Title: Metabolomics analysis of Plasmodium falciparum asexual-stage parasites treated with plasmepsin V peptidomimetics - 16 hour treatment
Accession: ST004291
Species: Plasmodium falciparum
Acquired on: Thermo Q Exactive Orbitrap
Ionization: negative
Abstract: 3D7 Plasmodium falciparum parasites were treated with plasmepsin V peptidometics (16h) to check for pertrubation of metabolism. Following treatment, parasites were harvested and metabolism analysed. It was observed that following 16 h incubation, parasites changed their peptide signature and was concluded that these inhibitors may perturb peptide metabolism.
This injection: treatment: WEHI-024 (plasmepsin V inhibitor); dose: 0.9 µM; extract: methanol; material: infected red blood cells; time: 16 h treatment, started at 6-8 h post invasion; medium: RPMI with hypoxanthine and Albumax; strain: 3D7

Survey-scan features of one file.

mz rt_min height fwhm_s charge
188.973 1.92 1.4e5 8 -
228.976 1.92 1.1e5 11 -
100.999 1.92 1.0e5 9 -
580.314 1.92 1.0e5 8 2
122.984 1.92 9.5e4 4 -
100.975 1.92 9.4e4 4 -
732.431 1.92 7.2e4 8 -
206.988 1.92 6.1e4 10 -
185.000 1.92 6.1e4 9 -
906.739 1.92 5.7e4 11 -
144.997 1.92 4.7e4 9 -
228.901 1.93 5.3e4 7 -
633.797 1.93 4.7e4 23 -
984.175 1.95 6.1e4 19 -
100.993 1.95 5.7e4 7 -
749.764 1.96 1.3e5 25 -
838.060 1.96 1.1e5 9 -
758.781 1.96 6.8e4 13 -
939.706 1.96 5.8e4 19 -
420.878 1.98 7.4e4 6 -
599.833 1.98 7.0e4 10 -
1155.946 1.98 5.2e4 5 -
102.990 2.00 9.6e4 13 -
702.794 2.00 7.6e4 3 -
661.452 2.00 6.5e4 16 -
100.978 2.00 6.2e4 5 -
614.802 2.01 7.8e4 27 -
508.837 2.01 7.6e4 11 -
822.755 2.01 7.0e4 9 -
919.699 2.01 6.7e4 11 -
1037.656 2.01 5.5e4 9 -
1015.676 2.01 4.8e4 16 -
873.381 2.03 1.0e5 17 -
893.772 2.03 5.4e4 10 -
235.170 2.03 5.2e4 11 -
103.413 2.03 4.7e4 38 -
758.769 2.04 7.6e4 11 -
917.729 2.04 4.8e4 10 -
719.765 2.06 1.2e5 5 -
979.343 2.06 7.3e4 8 -
488.309 2.06 5.4e4 23 -
842.767 2.06 4.7e4 7 -
610.825 2.08 1.1e5 19 -
188.906 2.08 8.1e4 10 -
652.790 2.08 7.5e4 25 -
220.147 2.08 4.6e4 68 -
171.139 2.09 7.5e4 14 -
655.291 2.09 6.1e4 9 -
739.764 2.11 9.1e4 8 -
772.247 2.11 7.7e4 25 -
312.011 2.12 5.8e4 9 -
875.738 2.12 5.6e4 7 -
683.821 2.12 4.8e4 18 -
845.727 2.12 4.7e4 8 -
855.729 2.14 9.8e4 20 -
931.193 2.14 6.9e4 15 -
811.764 2.16 6.9e4 24 -
188.962 2.16 6.0e4 14 -
719.095 2.16 5.7e4 6 -
800.773 2.17 8.8e4 14 -
547.829 2.17 5.9e4 6 -
984.677 2.17 5.8e4 11 -
944.025 2.19 1.1e5 14 -
228.908 2.19 9.0e4 5 -
188.916 2.19 7.7e4 13 -
898.211 2.19 6.3e4 9 -
188.903 2.19 6.2e4 5 -
228.901 2.19 5.5e4 14 -
100.972 2.19 4.8e4 10 -
188.972 2.20 1.4e5 6 -
864.735 2.20 1.1e5 20 -
100.998 2.20 9.5e4 11 -
548.826 2.20 5.8e4 16 -
122.957 2.20 5.7e4 10 -
906.735 2.20 5.0e4 5 -
838.728 2.20 4.6e4 7 -
188.911 2.22 1.4e5 10 -
228.894 2.22 1.1e5 13 -
122.953 2.22 1.1e5 5 -
100.974 2.22 1.0e5 5 -
122.984 2.22 1.0e5 13 -
228.975 2.22 9.9e4 10 -
206.917 2.22 6.6e4 4 -
294.849 2.22 6.4e4 4 -
294.967 2.22 5.8e4 4 -
489.303 2.22 5.7e4 19 -
144.997 2.22 5.7e4 5 -
184.941 2.22 5.5e4 4 -
206.987 2.22 5.1e4 5 -
144.957 2.22 4.9e4 13 -
238.109 2.22 4.6e4 38 -
895.369 2.24 9.6e4 15 -
633.299 2.24 8.1e4 17 -
686.781 2.24 7.3e4 12 -
792.746 2.24 7.1e4 11 -
719.431 2.24 5.7e4 13 -
193.051 2.24 5.6e4 11 -
122.977 2.25 7.3e4 15 -
100.993 2.25 5.6e4 13 -
1107.293 2.25 4.9e4 11 -
